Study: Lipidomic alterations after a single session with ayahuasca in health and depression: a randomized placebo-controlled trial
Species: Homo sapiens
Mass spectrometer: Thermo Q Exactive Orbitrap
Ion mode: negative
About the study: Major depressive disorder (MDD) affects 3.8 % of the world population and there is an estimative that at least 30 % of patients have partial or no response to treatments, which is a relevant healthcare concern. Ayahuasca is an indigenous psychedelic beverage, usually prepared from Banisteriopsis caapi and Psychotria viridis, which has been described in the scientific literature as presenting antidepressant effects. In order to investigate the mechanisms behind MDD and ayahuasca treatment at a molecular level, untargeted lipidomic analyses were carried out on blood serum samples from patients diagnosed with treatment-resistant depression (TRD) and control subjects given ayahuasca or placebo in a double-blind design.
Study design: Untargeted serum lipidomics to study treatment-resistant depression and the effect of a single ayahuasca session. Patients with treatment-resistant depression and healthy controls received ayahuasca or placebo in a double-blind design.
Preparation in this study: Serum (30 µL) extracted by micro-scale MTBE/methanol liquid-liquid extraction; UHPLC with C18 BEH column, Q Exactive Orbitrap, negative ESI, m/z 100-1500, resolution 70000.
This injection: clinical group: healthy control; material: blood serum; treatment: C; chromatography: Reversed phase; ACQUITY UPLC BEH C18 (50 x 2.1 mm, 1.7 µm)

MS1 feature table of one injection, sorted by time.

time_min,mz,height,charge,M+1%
8.76,543.2848,2.7e6,1,34
8.76,669.2960,1.2e6,1,46
8.76,479.3225,1.0e6,-,-
8.76,483.2637,9.4e5,-,-
8.76,543.2295,8.4e5,1,33
8.76,396.3479,7.6e5,1,24
8.76,693.2474,4.7e5,1,38
8.76,495.3383,4.0e5,-,-
8.77,603.2511,7.8e5,-,-
8.78,465.5737,5.4e5,-,-
8.79,375.2936,4.8e5,-,-
8.79,580.3389,4.5e5,-,-
8.81,453.2883,1.1e6,-,-
8.81,547.3133,8.5e5,-,-
8.81,465.3518,7.9e5,-,-
8.82,407.2829,4.9e5,-,-
8.88,465.5811,4.0e5,-,-
8.89,465.0478,4.3e5,-,-
8.94,509.3596,4.0e5,-,-
8.96,465.5726,5.3e5,-,-
8.98,465.2631,5.3e5,1,45
9.00,494.3415,1.7e6,-,-
9.00,465.2799,1.5e6,-,-
9.00,445.2576,4.6e5,-,-
9.00,453.2987,4.3e5,-,-
9.00,602.3101,4.2e5,1,36
9.01,519.2400,1.2e6,-,-
9.01,507.4780,5.5e5,-,-
9.01,547.2959,4.2e5,1,53
9.02,617.3231,2.1e6,1,35
9.02,564.3440,1.1e6,1,30
9.06,531.2850,4.3e5,-,-
9.08,465.0353,4.2e5,-,-
9.10,465.0467,4.1e5,-,-
9.12,556.3044,1.1e6,-,-
9.16,601.3088,8.0e5,-,-
9.17,615.3241,1.0e7,1,46
9.17,555.3030,2.6e6,-,-
9.17,585.3313,5.7e5,-,-
9.17,775.6137,4.8e5,-,-
9.22,217.0134,4.0e5,-,-
9.33,496.3128,7.8e5,-,-
9.33,557.3003,4.8e5,-,-
9.33,775.6137,4.8e5,-,-
9.60,137.0275,4.6e5,-,-
9.88,137.0275,4.0e5,-,-
9.93,137.0274,4.1e5,-,-
9.98,670.5746,1.1e6,-,-
9.99,667.5999,2.9e6,1,45
10.00,137.0275,5.2e5,-,-
10.01,643.5551,7.6e5,1,46
10.01,671.5777,4.9e5,-,-
10.01,841.5795,4.3e5,1,39
10.08,549.5255,4.2e5,-,-
10.10,840.5765,6.6e5,-,-
10.16,317.0369,1.4e6,-,-
10.16,485.3064,5.0e5,1,39
10.16,484.3129,4.4e5,-,-
10.17,507.3543,1.5e7,1,37
10.17,510.3290,1.6e6,1,33
10.17,776.6156,8.3e5,-,-
10.19,483.3100,1.1e6,-,-
10.24,501.4166,4.5e5,-,-
10.26,367.3581,7.2e5,1,32
10.30,286.9121,1.2e6,-,-
10.31,141.0112,4.0e5,-,-
10.33,217.0136,4.1e5,-,-
10.35,141.0226,4.3e5,-,-
10.36,187.0099,5.2e5,-,-
10.36,483.2635,4.5e5,-,-
10.37,293.8913,4.7e5,-,-
10.38,997.8292,8.5e5,1,68
10.40,127.0013,2.9e6,-,-
10.40,377.0582,8.1e5,-,-
10.40,292.9460,7.0e5,-,-
10.41,232.9247,6.5e6,-,-
10.41,966.8541,9.5e5,1,35
10.41,353.0137,7.5e5,-,-
10.41,801.2641,7.3e5,-,-
10.41,592.5759,4.8e5,-,-
10.41,616.2719,4.6e5,-,-
10.41,803.2627,4.6e5,-,-
10.41,968.8243,4.5e5,1,66
10.42,234.9215,7.1e5,-,-
10.42,687.3094,6.5e5,-,-
10.42,941.8063,5.4e5,1,72
10.42,490.8732,5.0e5,-,-
10.42,141.0111,4.1e5,-,-
10.42,428.9153,4.0e5,-,-
10.43,202.9875,4.3e6,-,-
10.43,675.2916,6.9e5,1,57
10.43,141.0219,4.4e5,-,-
10.43,217.0141,4.4e5,-,-
10.43,643.3553,4.1e5,1,65
10.43,156.9442,4.0e5,-,-
10.44,292.8917,2.3e6,-,-
10.44,208.9347,1.9e6,-,-
10.44,965.8515,1.3e6,-,-
10.44,414.8870,1.0e6,-,-
10.44,591.5726,9.2e5,-,-
